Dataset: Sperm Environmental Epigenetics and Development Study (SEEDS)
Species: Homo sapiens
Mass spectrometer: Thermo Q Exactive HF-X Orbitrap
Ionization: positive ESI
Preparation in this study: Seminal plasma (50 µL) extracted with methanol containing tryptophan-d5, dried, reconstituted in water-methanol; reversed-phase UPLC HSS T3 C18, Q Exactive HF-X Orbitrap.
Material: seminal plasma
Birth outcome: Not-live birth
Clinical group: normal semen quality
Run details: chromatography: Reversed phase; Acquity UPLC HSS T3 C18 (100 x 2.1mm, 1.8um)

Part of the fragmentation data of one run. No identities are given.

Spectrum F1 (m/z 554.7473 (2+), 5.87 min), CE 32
84.044	100
84.081	20
86.096	40
87.055	7
88.039	11
101.071	41
110.071	79
129.067	11
129.102	30
141.102	7
156.102	7
158.092	10
183.112	8
186.087	6
201.124	77
229.118	12
266.161	6
522.770	8
620.659	9
620.990	8
647.995	6
648.330	5
654.009	14
654.337	10
657.675	10
657.993	7
659.684	13
660.015	12
690.682	7
691.018	7
691.352	7
696.717	12
697.024	14
697.357	7
702.374	10
702.659	8

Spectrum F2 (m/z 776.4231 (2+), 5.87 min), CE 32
110.072	9
129.102	22
130.050	3
136.075	17
147.077	4
152.877	2
186.125	6
196.356	2
201.125	4
216.097	3
234.110	6
249.162	9
257.163	2
277.155	5
419.226	2
490.266	3
638.343	4
676.560	2
702.389	3
739.383	17
767.437	4
767.762	6
776.422	100
786.441	2
1062.578	3

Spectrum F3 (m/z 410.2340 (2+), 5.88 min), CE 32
70.066	21
80.169	10
81.070	12
84.044	17
84.081	100
86.097	40
88.039	11
91.055	14
102.055	16
110.071	70
119.050	15
129.102	62
130.066	37
130.086	15
136.075	99
137.080	12
156.104	13
158.091	11
167.094	13
175.119	18
201.123	33
216.193	12
248.542	11
294.171	44
302.812	15
311.591	13
392.215	14
460.279	25
523.807	15
524.303	15

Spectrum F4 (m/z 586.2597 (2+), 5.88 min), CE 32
86.096	14
87.056	3
88.040	4
110.071	24
112.087	2
130.065	3
141.102	5
156.102	6
158.092	3
159.093	3
175.119	11
183.113	3
201.124	47
202.126	3
229.119	6
253.093	9
259.139	2
276.166	3
357.670	6
415.181	2
462.246	12
463.695	3
472.204	12
472.708	4
528.747	6
529.251	2
534.234	4
577.269	11
577.748	8
578.255	5
586.261	100
714.330	9
715.337	2
829.360	4
943.402	7
944.401	2

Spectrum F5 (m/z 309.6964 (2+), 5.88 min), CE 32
83.060	4
84.081	9
93.044	3
110.071	70
111.075	2
121.039	2
130.087	2
156.077	6
218.868	1
222.153	2
255.176	2
256.185	5
256.691	2
262.895	2
264.184	6
264.687	2
277.690	2
278.183	7
278.685	2
286.693	5
287.188	5
291.686	2
300.691	18
301.191	6
309.697	100
334.241	6
352.248	3
418.289	4
435.322	4
436.307	11
437.314	3
463.312	4
464.318	1
481.328	20
482.325	5

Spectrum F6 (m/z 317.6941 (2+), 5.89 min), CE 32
52.112	4
69.070	6
84.081	53
85.029	15
95.086	4
99.082	5
110.071	100
111.076	5
123.082	5
129.102	17
130.087	16
147.114	16
154.165	5
156.076	22
169.101	5
185.097	8
201.128	10
216.411	6
222.668	6
266.164	22
284.173	29
290.681	8
297.186	12
299.199	7
299.686	31
300.184	9
308.689	46
309.190	17
315.194	19
317.695	77
333.210	6
424.258	13
442.268	10

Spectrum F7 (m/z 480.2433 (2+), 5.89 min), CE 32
70.065	9
72.081	42
84.045	11
84.081	18
86.096	10
87.055	3
88.039	17
102.055	4
110.072	13
115.088	3
127.086	14
129.103	14
141.102	15
169.097	17
186.124	100
187.109	12
214.119	31
215.105	4
239.153	8
241.131	4
259.095	4
313.188	3
403.232	4
416.171	5
433.208	4
441.238	3
457.768	3
462.260	14
471.243	3
532.271	42
533.280	7
647.299	19
648.301	4
746.370	40
747.369	6
839.029	3

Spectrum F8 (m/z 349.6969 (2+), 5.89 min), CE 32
70.065	100
77.850	6
79.714	6
83.188	5
84.082	6
97.683	5
132.588	7
149.062	6
163.075	10
165.095	6
181.116	26
181.619	9
195.113	29
213.125	20
229.640	8
243.641	18
292.167	21
313.180	13
331.193	7
361.229	8
389.219	48
486.279	11
518.480	7

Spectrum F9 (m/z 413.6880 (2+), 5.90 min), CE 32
70.065	100
72.622	4
84.045	8
84.081	8
86.097	11
110.072	12
129.101	7
140.085	4
148.003	4
201.125	5
229.156	18
232.470	4
255.109	5
272.135	5
281.101	5
301.140	20
335.170	5
341.161	5
358.187	4
362.231	4
382.167	5
382.697	4
386.178	8
391.709	11
484.187	5
553.196	5
581.202	7
598.228	20

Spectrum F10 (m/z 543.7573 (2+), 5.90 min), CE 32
83.061	14
84.045	68
84.081	57
86.096	100
101.071	44
102.055	16
106.050	12
110.071	83
120.081	27
129.067	30
129.102	83
130.106	11
185.093	9
187.144	42
188.149	13
196.145	35
197.126	34
198.132	11
214.156	25
224.140	12
226.120	14
325.188	20
326.179	17
438.273	12
439.271	16
531.261	11
536.610	16
536.939	16
538.287	12
538.517	19
565.948	13
571.298	26
571.621	65
571.953	46
572.290	12
856.927	15

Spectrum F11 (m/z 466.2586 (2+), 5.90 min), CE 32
70.065	74
72.081	13
74.060	13
84.044	99
84.081	53
86.096	51
101.071	27
110.072	100
112.113	12
115.467	10
120.082	13
129.102	62
140.071	11
147.112	18
165.100	11
172.966	12
201.123	19
203.103	20
215.142	11
223.102	12
223.143	50
231.100	20
241.154	20
246.665	17
302.806	14
330.143	13
336.229	20
354.239	17
384.952	11
462.234	12
466.259	12
599.798	16
646.308	15

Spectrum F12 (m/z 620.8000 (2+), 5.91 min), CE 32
86.097	87
101.071	31
102.055	19
110.071	100
129.102	50
130.050	17
140.071	12
147.077	20
156.077	15
185.165	77
201.126	18
203.104	10
213.087	12
213.159	25
231.099	13
241.080	12
243.139	11
259.093	11
563.534	12
614.973	13
615.307	11
620.802	29
714.060	12
714.356	36
714.681	18
745.061	11
751.042	52
751.371	36
751.694	19
752.018	12
756.711	28
757.040	26
757.378	19
757.699	10
794.735	19
795.059	13

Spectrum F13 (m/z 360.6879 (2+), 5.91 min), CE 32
57.086	10
59.679	12
62.009	10
70.065	100
84.044	25
84.081	44
85.029	14
86.096	26
110.072	24
129.102	62
137.170	12
302.792	19
317.146	13
351.204	17
398.956	11

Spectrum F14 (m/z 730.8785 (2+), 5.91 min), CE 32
120.081	14
129.102	16
157.097	1
167.081	1
185.092	2
197.103	2
214.125	2
216.135	1
222.124	2
240.134	3
253.118	3
279.145	1
296.123	1
314.134	2
540.301	1
566.247	2
569.306	1
590.827	2
591.323	1
595.820	1
604.823	6
605.318	2
611.318	1
664.361	3
664.861	2
678.358	5
678.856	3
721.880	3
722.372	2
730.883	100
782.428	2
867.511	2
892.456	4
895.509	2
1020.549	1
1208.647	2

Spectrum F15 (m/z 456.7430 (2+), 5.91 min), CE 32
70.029	3
70.065	5
72.081	2
84.044	2
84.080	7
86.096	40
88.039	6
110.071	48
120.066	3
129.102	17
138.092	3
141.102	9
156.102	7
159.077	4
164.082	5
183.113	8
184.097	4
201.124	100
202.127	6
229.119	12
248.157	8
251.150	5
266.160	12
342.688	9
385.226	6
399.225	7
409.220	4
422.291	3
437.215	7
447.733	5
456.743	29
565.307	7
569.331	3
666.334	3
684.368	20
685.375	6

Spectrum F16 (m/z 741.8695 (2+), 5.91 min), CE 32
120.081	4
129.102	5
185.447	1
185.490	1
222.123	1
240.135	1
279.144	1
588.228	1
601.818	1
607.306	1
615.814	3
616.313	2
624.819	1
666.832	1
675.350	2
675.853	1
689.352	1
689.842	1
698.355	4
698.849	2
701.309	1
710.873	2
711.362	1
724.346	1
726.864	1
732.871	4
733.358	4
733.836	1
741.874	100
782.431	1
872.472	1

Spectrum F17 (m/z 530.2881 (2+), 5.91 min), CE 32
84.045	42
84.081	32
86.096	40
101.071	13
102.055	37
110.072	21
120.081	21
129.102	61
130.086	14
140.071	27
147.113	21
184.109	16
185.092	19
195.076	12
209.093	11
212.104	14
213.087	13
226.119	19
231.099	10
241.081	17
244.128	15
259.091	17
261.156	44
342.133	10
360.224	39
459.293	21
470.184	12
471.171	18
521.282	100
521.781	43
530.290	16
572.376	10
583.281	15
584.253	14
682.339	10
830.451	10

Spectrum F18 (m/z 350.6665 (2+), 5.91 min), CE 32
60.045	7
70.066	13
84.044	100
84.081	6
86.097	91
101.071	30
117.066	28
127.050	10
129.067	13
129.103	8
132.102	54
141.066	11
145.061	10
153.066	6
169.061	43
181.061	6
184.070	6
197.129	22
198.087	38
216.099	6
240.097	8
242.150	9
243.135	23
255.110	5
285.120	15
295.102	21
301.632	24
302.133	6
308.162	5
310.639	7
312.129	10
313.115	21
330.142	8
423.161	15
424.149	6
441.173	10

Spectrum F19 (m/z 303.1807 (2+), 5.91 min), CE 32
50.351	2
65.964	3
72.080	3
81.069	3
83.060	2
85.064	2
99.080	8
100.084	3
110.072	20
132.080	5
144.080	7
159.091	22
197.135	2
212.143	3
239.164	7
248.170	37
248.667	13
257.174	28
257.676	11
262.165	5
271.172	29
271.671	15
280.178	76
280.678	22
287.139	17
294.174	12
303.183	100
315.402	3
375.524	2
386.275	3
450.278	3

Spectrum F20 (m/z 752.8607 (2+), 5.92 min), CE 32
110.071	4
129.102	2
188.194	1
393.184	1
618.294	1
626.799	1
686.336	1
691.833	1
700.355	1
700.838	2
706.857	1
707.819	1
709.350	2
713.360	1
713.846	1
714.326	1
719.840	1
721.867	2
722.373	1
722.854	3
723.335	1
728.856	3
729.344	3
731.849	2
732.353	1
734.843	2
735.340	3
735.819	1
737.860	7
738.343	4
742.862	2
743.388	1
743.860	8
744.348	10
744.832	3
752.863	100

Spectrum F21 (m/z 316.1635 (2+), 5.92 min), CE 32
84.045	2
86.097	5
101.071	5
110.071	13
120.081	100
121.084	7
156.077	31
162.091	3
173.129	6
201.124	2
207.113	8
221.103	3
235.108	3
248.116	3
249.099	6
266.122	4
267.109	8
284.135	3
397.217	4
484.252	9

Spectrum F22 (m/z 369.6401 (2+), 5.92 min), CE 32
70.065	3
84.044	9
84.080	3
86.096	35
101.070	3
129.103	3
170.549	5
175.147	3
211.060	5
217.060	10
225.057	3
226.066	34
226.565	9
240.064	11
248.578	3
249.069	5
273.073	3
281.057	7
281.583	5
290.097	12
290.588	36
291.087	6
304.092	11
304.587	18
305.086	3
312.098	5
313.098	75
313.599	16
338.073	4
360.633	5
361.131	8
369.640	100
383.141	3
449.105	4
595.176	6
625.188	4

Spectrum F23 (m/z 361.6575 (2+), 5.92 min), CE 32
70.065	21
84.044	60
84.081	20
86.097	100
101.071	25
117.066	23
123.052	8
129.102	22
132.102	33
141.066	10
154.085	7
169.061	42
191.044	10
197.129	12
198.089	26
243.134	15
265.112	12
282.133	9
285.120	12
295.103	13
296.108	11
313.114	17
330.144	25
335.095	9
351.540	9
354.162	9
393.170	13
410.197	10
423.163	11
435.159	13
441.178	11
463.149	10
480.186	29
563.216	15
591.217	27
592.205	9

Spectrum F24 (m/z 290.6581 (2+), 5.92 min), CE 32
56.050	10
60.081	10
70.065	27
83.086	7
84.045	51
84.080	5
85.028	92
86.096	6
100.076	5
103.039	4
107.545	3
110.071	100
111.079	6
116.071	51
117.074	3
120.080	3
129.090	5
144.102	3
145.049	19
156.077	9
157.050	4
187.109	4
213.112	5
218.868	11
226.064	6
231.123	8
233.128	4
235.119	9
251.152	10
253.128	4
261.485	4
290.658	11
302.830	4
320.174	7
338.182	16
453.244	14

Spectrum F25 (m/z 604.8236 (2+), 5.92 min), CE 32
84.044	3
84.081	14
102.055	3
112.088	2
129.102	30
130.106	2
139.086	2
141.102	1
157.097	2
185.092	2
195.112	1
197.103	2
214.126	3
216.134	1
222.124	4
240.134	5
279.147	2
314.134	2
391.718	1
434.262	2
448.258	1
517.302	1
531.298	2
540.303	3
540.803	1
548.282	2
581.824	2
582.318	2
590.828	10
591.326	6
595.819	8
596.317	6
604.824	100
612.344	1
640.342	2
969.517	3

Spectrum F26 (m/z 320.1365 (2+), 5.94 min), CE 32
84.045	13
84.081	13
86.096	47
129.101	3
132.103	5
167.014	3
169.060	2
177.062	5
186.065	3
207.150	2
214.098	2
225.018	3
232.576	11
242.609	4
245.583	2
252.104	5
254.590	4
260.197	5
278.082	3
289.118	15
289.612	11
290.045	14
296.092	5
298.124	98
298.625	23
308.055	12
311.130	15
311.629	6
320.137	100
335.067	3
336.046	7
353.102	3
354.056	6
427.184	3
464.145	4
482.155	10

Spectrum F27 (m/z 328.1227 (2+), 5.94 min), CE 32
84.044	63
84.081	32
86.096	100
87.100	4
102.055	4
129.103	4
132.102	27
141.066	7
169.061	15
240.563	10
240.989	10
250.090	4
260.197	7
262.084	11
265.590	4
266.060	8
274.101	8
283.107	10
284.069	17
288.590	7
294.056	22
297.104	30
297.602	15
305.121	4
305.613	13
306.024	5
306.109	73
306.610	18
312.064	73
313.066	9
319.117	11
324.024	9
328.123	20
351.037	11
462.108	7
480.118	11

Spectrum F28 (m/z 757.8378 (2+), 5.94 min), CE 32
110.072	8
120.081	8
129.102	24
222.124	5
240.135	7
294.053	5
312.064	5
371.205	9
372.195	7
696.326	5
699.314	6
702.319	6
702.826	5
705.306	7
711.334	8
711.828	6
714.326	8
718.321	8
718.811	6
724.317	6
724.816	9
727.335	6
727.815	6
733.334	17
733.830	26
734.309	8
739.342	7
739.824	12
740.314	8
742.337	25
742.829	27
743.317	11
748.349	17
748.835	47
749.323	22
757.837	100

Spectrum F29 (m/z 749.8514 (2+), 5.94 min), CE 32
110.072	1
120.081	1
129.102	5
187.447	1
222.125	1
240.134	1
374.676	1
529.261	1
608.789	1
679.824	1
695.841	1
696.329	1
697.326	1
697.824	1
701.835	1
702.328	1
704.836	2
705.341	1
706.343	1
710.837	4
711.317	2
716.840	2
717.333	2
719.843	5
720.331	2
725.848	6
726.333	4
731.843	2
732.346	2
734.850	11
735.335	5
740.850	10
741.341	6
741.832	1
749.855	100
1460.757	1

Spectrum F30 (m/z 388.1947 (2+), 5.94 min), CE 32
70.065	19
71.454	6
72.081	23
84.044	21
84.080	18
86.096	13
87.055	25
88.039	8
102.055	12
129.103	29
133.061	100
140.069	7
187.072	14
203.103	25
204.098	12
231.098	32
358.137	7
360.140	17
366.196	8
373.608	7
404.261	8
473.219	10
